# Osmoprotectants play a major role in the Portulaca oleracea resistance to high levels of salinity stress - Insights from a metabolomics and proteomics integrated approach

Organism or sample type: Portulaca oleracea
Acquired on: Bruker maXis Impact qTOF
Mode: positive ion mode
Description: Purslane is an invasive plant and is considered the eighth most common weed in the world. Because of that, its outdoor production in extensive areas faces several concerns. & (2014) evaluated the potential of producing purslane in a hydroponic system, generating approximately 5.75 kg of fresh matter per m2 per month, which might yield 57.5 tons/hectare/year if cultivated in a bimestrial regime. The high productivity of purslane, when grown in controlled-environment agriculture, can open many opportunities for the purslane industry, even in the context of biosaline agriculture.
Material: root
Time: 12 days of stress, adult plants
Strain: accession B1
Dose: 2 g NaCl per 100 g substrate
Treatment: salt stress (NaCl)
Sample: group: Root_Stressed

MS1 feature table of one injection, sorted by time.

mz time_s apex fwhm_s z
576.4 955 2.2e3 8 -
659.5 955 1.7e3 9 -
100.5 955 1.3e3 4 -
465.4 956 2.1e3 22 -
638.4 957 2.4e3 36 -
569.4 957 2.3e3 50 -
585.4 957 1.7e3 21 -
509.4 957 1.3e3 2 -
510.3 957 1.6e3 4 -
508.4 957 1.3e3 3 -
634.5 957 1.2e3 3 -
226.2 957 1.5e3 2 -
194.1 958 1.7e3 7 -
245.2 958 1.6e3 2 -
250.2 958 1.9e3 10 -
100.5 958 1.4e3 4 -
529.9 959 2.5e3 16 -
459.3 959 2.3e3 23 -
393.3 959 2.1e3 6 -
640.4 959 1.5e3 6 -
590.4 959 1.5e3 9 -
540.3 959 1.4e3 4 -
394.4 960 2.3e3 24 -
371.2 960 2.3e3 3 -
245.1 960 2.0e3 9 -
551.6 960 1.6e3 24 -
647.4 960 1.8e3 5 -
162.0 960 1.4e3 5 -
527.4 960 2.5e3 3 -
642.5 961 2.0e3 4 -
530.4 961 1.6e3 9 -
603.4 961 2.2e3 5 -
507.9 961 2.5e3 15 -
584.5 961 1.3e3 7 -
598.5 962 2.4e3 5 -
508.4 962 1.8e3 8 -
548.4 962 1.7e3 7 -
540.4 962 1.0e3 3 -
577.4 962 2.3e3 22 -
664.5 962 1.3e3 2 -
580.4 963 2.1e3 19 -
383.3 963 1.4e3 5 -
327.2 963 1.3e3 4 -
554.4 963 1.9e3 5 -
527.4 963 2.3e3 18 -
393.3 963 2.2e3 3 -
589.4 963 1.3e3 3 -
144.0 964 2.2e3 62 -
546.4 964 1.3e3 3 -
385.3 964 2.4e3 6 -
515.4 964 2.0e3 5 -
457.3 964 1.2e3 4 -
696.0 964 1.8e3 4 -
407.3 964 1.3e3 3 -
582.4 965 1.9e3 14 -
700.6 965 1.4e3 3 -
371.2 965 2.0e3 5 -
339.3 965 1.8e3 6 -
723.0 965 1.7e3 17 -
488.4 965 2.3e3 3 -
393.3 965 1.7e3 2 -
494.6 965 1.4e3 6 -
620.4 965 1.3e3 4 -
510.3 966 1.9e3 8 -
106.0 966 1.8e3 9 -
427.2 966 1.5e3 3 -
488.3 967 2.2e3 7 -
415.3 967 2.2e3 26 -
532.4 967 1.8e3 13 -
194.1 967 1.8e3 10 -
323.1 967 1.4e3 5 -
393.3 967 2.1e3 3 -
422.4 967 1.3e3 6 -
540.4 968 1.4e3 5 -
81.0 968 1.4e3 4 -
488.4 968 2.2e3 8 -
439.4 968 1.7e3 16 -
569.4 968 1.4e3 2 -
239.1 968 2.1e3 11 -
485.9 968 1.7e3 6 -
385.3 969 2.2e3 7 -
98.5 969 1.9e3 8 -
501.4 969 1.4e3 7 -
577.9 969 1.7e3 11 -
363.3 971 1.4e3 6 -
694.0 971 1.3e3 3 -
378.3 971 2.5e3 31 -
725.5 971 2.1e3 54 -
469.3 971 1.6e3 3 -
150.1 971 1.5e3 14 -
501.4 972 1.6e3 6 -
339.3 972 1.4e3 4 -
638.4 972 1.3e3 2 -
722.5 972 2.2e3 53 -
612.5 972 1.5e3 5 -
245.1 972 1.4e3 3 -
393.3 973 2.1e3 2 -
339.3 973 1.5e3 2 -
385.2 973 2.1e3 10 -
353.3 973 1.3e3 3 -
238.1 973 1.2e3 4 -
477.8 973 1.2e3 4 -
147.0 974 1.6e3 29 -
441.3 974 1.4e3 4 -
457.3 974 1.6e3 9 -
100.5 974 1.5e3 4 -
367.1 974 1.4e3 2 -
568.5 975 1.6e3 4 -
494.6 975 1.7e3 21 -
289.1 975 1.6e3 5 -
571.5 976 1.5e3 4 -
245.1 976 1.4e3 3 -
441.3 976 1.5e3 3 -
754.5 977 2.0e3 9 -
393.3 977 2.4e3 8 -
385.3 977 2.3e3 7 -
523.6 977 1.3e3 8 -
503.3 978 1.6e3 5 -
485.4 978 1.5e3 5 -
106.0 978 1.5e3 9 -
751.5 978 1.4e3 5 -
457.3 978 2.2e3 13 -
441.4 979 2.5e3 5 -
319.3 979 1.2e3 2 -
488.4 979 1.8e3 5 -
363.3 979 1.3e3 2 -
415.3 980 1.4e3 4 -
371.3 980 2.0e3 12 -
469.3 981 1.4e3 9 -
297.2 981 1.4e3 3 -
256.3 982 2.0e3 3 -
385.2 982 1.6e3 11 -
304.3 983 2.0e3 5 -
266.3 983 1.7e3 3 -
109.5 983 1.2e3 2 -
100.1 984 1.5e3 10 -
694.0 985 1.9e3 15 -
91.0 985 1.5e3 13 -
551.6 985 1.2e3 6 -
393.3 985 2.5e3 5 -
98.5 985 2.0e3 5 -
723.0 985 1.8e3 6 -
385.3 985 1.7e3 10 -
98.0 985 1.7e3 4 -
245.1 985 1.1e3 2 -
256.3 986 2.1e3 3 -
725.0 986 2.6e3 44 -
100.1 987 1.3e3 2 -
96.0 988 2.3e3 69 -
150.1 988 1.6e3 9 -
393.3 989 2.5e3 3 -
401.2 989 1.2e3 1 -
693.5 990 2.3e3 39 -
429.2 990 2.4e3 10 -
610.2 990 1.2e3 4 -
160.0 990 1.8e3 30 -
339.3 990 1.7e3 27 -
698.4 991 1.5e3 7 -
103.1 991 1.4e3 2 -
375.3 991 2.4e3 24 -
301.1 991 1.7e3 7 -
391.3 992 1.6e3 5 -
283.3 992 1.6e3 3 -
531.4 992 1.5e3 4 -
353.3 993 2.3e3 13 -
91.0 993 1.3e3 1 -
723.0 993 1.2e3 4 -
98.5 993 1.3e3 3 -
279.2 993 2.2e3 9 -
162.0 993 1.5e3 6 -
194.1 994 1.7e3 3 -
383.3 994 1.3e3 7 -
610.2 994 1.3e3 3 -
167.0 994 1.7e3 5 -
696.5 994 2.5e3 24 -
81.0 994 1.5e3 14 -
575.1 995 1.3e3 2 -
697.0 995 1.2e3 4 -
245.1 996 1.5e3 3 -
325.3 996 1.1e3 3 -
391.3 997 1.6e3 7 -
494.6 997 1.5e3 15 -
751.5 997 1.5e3 11 -
723.0 998 1.1e3 3 -
195.1 998 2.1e3 15 -
452.4 998 1.5e3 5 -
501.4 999 1.7e3 10 -
144.0 999 1.7e3 6 -
98.0 999 1.5e3 4 -
694.0 999 1.7e3 18 -
458.3 999 1.4e3 7 -
414.3 999 1.2e3 4 -
241.2 1000 2.1e3 10 -
150.1 1000 1.7e3 13 -
338.3 1000 1.8e3 11 -
684.6 1000 1.6e3 5 -
429.3 1000 1.2e3 3 -
395.3 1001 2.0e3 8 -
194.1 1001 1.6e3 3 -
547.2 1001 1.2e3 3 -
129.1 1001 2.0e3 8 -
754.5 1002 1.6e3 20 -
106.0 1002 1.4e3 3 -
725.0 1002 2.0e3 9 -
96.0 1002 1.3e3 4 -
193.0 1002 1.7e3 5 -
162.0 1003 1.4e3 2 -
324.2 1003 2.2e3 7 -
473.2 1003 1.9e3 10 -
211.0 1003 1.6e3 6 -
640.5 1004 1.4e3 9 -
289.1 1004 1.4e3 3 -
391.3 1004 1.3e3 3 -
306.1 1004 2.4e3 11 -
144.0 1004 1.7e3 9 -
551.6 1005 1.2e3 4 -
511.2 1005 1.3e3 3 -
224.1 1006 1.4e3 1 -
194.1 1007 1.6e3 4 -
664.5 1008 2.2e3 14 -
570.5 1008 1.4e3 1 -
606.4 1008 2.0e3 12 -
289.1 1009 1.1e3 4 -
250.2 1009 1.9e3 56 -
501.4 1009 1.4e3 4 -
158.2 1009 1.5e3 3 -
754.0 1010 1.9e3 56 -
349.2 1010 2.1e3 79 -
596.5 1010 1.7e3 6 -
601.5 1010 1.6e3 8 -
469.4 1010 1.3e3 3 -
725.0 1011 1.6e3 6 -
150.1 1011 1.3e3 2 -
611.4 1011 2.3e3 5 -
372.2 1011 1.8e3 8 -
425.3 1011 1.7e3 8 -
458.4 1011 1.3e3 5 -
385.2 1011 1.6e3 7 -
531.4 1011 1.5e3 13 -
135.0 1011 1.2e3 3 -
610.1 1012 1.4e3 9 -
339.3 1013 1.7e3 12 -
367.1 1013 2.0e3 9 -
523.3 1013 2.0e3 7 -
179.1 1013 1.9e3 8 -
469.3 1013 1.5e3 4 -
783.0 1013 1.4e3 4 -
513.4 1014 2.4e3 16 -
545.4 1014 1.9e3 5 -
698.4 1014 2.3e3 7 -
301.1 1014 1.6e3 9 -
507.1 1014 2.0e3 4 -
294.9 1014 1.8e3 3 -
727.5 1014 1.3e3 4 -
430.9 1015 1.9e3 2 -
81.0 1015 2.2e3 17 -
551.6 1015 1.3e3 2 -
557.4 1015 2.3e3 11 -
756.5 1015 1.8e3 6 -
469.4 1015 1.8e3 4 -
172.1 1015 1.7e3 7 -
385.3 1016 1.5e3 9 -
757.0 1016 1.2e3 3 -
446.9 1016 2.2e3 6 -
232.9 1016 2.0e3 8 -
559.1 1016 1.7e3 6 -
455.1 1017 2.4e3 14 -
409.3 1017 1.9e3 5 -
383.2 1017 1.4e3 10 -
469.4 1017 1.9e3 3 -
122.1 1017 1.5e3 7 -
667.5 1017 2.5e3 22 -
310.9 1017 2.1e3 6 -
619.9 1017 1.6e3 8 -
245.0 1017 1.5e3 6 -
495.2 1017 1.5e3 8 -
458.4 1017 1.5e3 2 -
558.1 1018 1.9e3 8 -
517.4 1018 1.7e3 4 -
546.8 1018 1.6e3 4 -
677.4 1018 2.0e3 6 -
561.4 1018 1.8e3 2 -
677.9 1018 1.3e3 5 -
473.3 1019 1.7e3 3 -
414.3 1019 1.5e3 3 -
412.8 1019 1.2e3 2 -
429.3 1019 1.9e3 4 -
485.3 1020 2.3e3 9 -
674.9 1020 2.2e3 6 -
266.8 1020 2.1e3 5 -
609.9 1020 1.6e3 4 -
347.3 1020 1.6e3 5 -
371.3 1020 1.3e3 4 -
426.8 1020 2.5e3 4 -
150.1 1020 2.1e3 2 -
409.3 1020 2.0e3 5 -
494.6 1020 2.0e3 18 -
365.2 1020 1.3e3 4 -
510.8 1020 2.1e3 3 -
751.5 1020 1.4e3 1 -
250.9 1020 1.1e3 3 -
606.9 1021 2.2e3 7 -
195.1 1021 1.7e3 7 -
265.1 1021 1.7e3 2 -
562.8 1021 1.6e3 3 -
551.6 1021 1.6e3 5 -
391.3 1021 1.4e3 3 -
665.0 1021 2.5e3 6 -
610.2 1021 1.8e3 4 -
222.8 1021 1.4e3 2 -
675.4 1022 2.1e3 5 -
523.6 1022 1.8e3 9 -
617.4 1022 1.9e3 6 -
783.0 1022 1.5e3 5 -
668.0 1022 1.1e3 3 -
471.1 1023 2.1e3 5 -
365.2 1023 1.5e3 2 -
241.2 1023 1.2e3 1 -
343.1 1023 1.9e3 3 -
526.4 1023 1.3e3 4 -
338.3 1023 2.0e3 2 -
752.0 1023 1.4e3 4 -
244.9 1024 2.5e3 2 -
469.8 1024 2.5e3 1 -
449.8 1024 1.5e3 2 -
313.9 1025 2.5e3 2 -
157.0 1025 2.5e3 4 -
286.9 1025 2.4e3 2 -
279.9 1025 2.2e3 4 -
297.9 1025 2.0e3 2 -
331.9 1025 2.0e3 3 -
222.1 1025 2.5e3 2 -
102.9 1025 1.8e3 3 -
77.5 1025 2.3e3 3 -
104.0 1025 2.2e3 5 -
138.0 1025 1.9e3 4 -
92.5 1025 1.9e3 2 -
248.9 1025 1.6e3 2 -
80.5 1026 2.3e3 2 -
120.0 1026 2.2e3 3 -
299.9 1026 2.0e3 6 -
116.5 1026 2.0e3 1 -
107.5 1026 2.5e3 2 -
147.0 1026 2.2e3 5 -
105.5 1026 1.9e3 3 -
174.0 1026 1.7e3 4 -
197.0 1026 2.2e3 6 -
118.5 1026 2.1e3 2 -
115.5 1026 1.4e3 3 -
159.9 1027 2.1e3 5 -
253.0 1027 2.0e3 3 -
278.9 1027 1.4e3 5 -
248.9 1027 1.2e3 2 -
179.0 1027 2.3e3 8 -
276.9 1028 1.9e3 4 -
200.0 1028 2.4e3 12 -
161.0 1028 2.2e3 11 -
300.9 1029 1.9e3 5 -
276.9 1029 1.7e3 4 -
184.0 1029 1.4e3 3 -
145.0 1030 1.6e3 3 -
124.1 1030 1.3e3 3 -
151.9 1030 2.4e3 6 -
184.0 1030 1.9e3 24 -
271.9 1030 1.5e3 4 -
190.0 1030 1.5e3 4 -
158.0 1030 2.3e3 15 -
277.9 1030 1.7e3 6 -
167.0 1030 1.4e3 3 -
112.0 1031 1.8e3 4 -
177.0 1032 2.5e3 12 -
282.9 1032 2.5e3 9 -
381.8 1033 1.6e3 3 -
323.9 1033 1.9e3 3 -
338.0 1033 2.5e3 8 -
426.8 1034 2.2e3 5 -
77.0 1034 1.7e3 8 -
145.5 1034 1.5e3 3 -
408.8 1034 1.5e3 2 -
512.8 1034 2.0e3 5 -
471.8 1034 1.5e3 4 -
179.0 1035 1.9e3 2 -
109.0 1035 1.3e3 3 -
130.0 1035 1.3e3 2 -
104.5 1036 2.3e3 18 -
313.9 1036 1.8e3 4 -
167.0 1036 2.1e3 4 -
191.0 1036 1.5e3 2 -
326.9 1036 1.3e3 2 -
277.9 1037 1.4e3 6 -
150.9 1037 1.2e3 3 -
149.0 1038 2.2e3 7 -
103.0 1038 1.4e3 5 -
173.0 1038 1.6e3 2 -
149.0 1039 1.8e3 21 -
179.0 1039 1.5e3 2 -
293.9 1039 1.3e3 4 -
231.9 1040 2.3e3 4 -
213.9 1040 1.8e3 4 -
157.0 1040 1.8e3 7 -
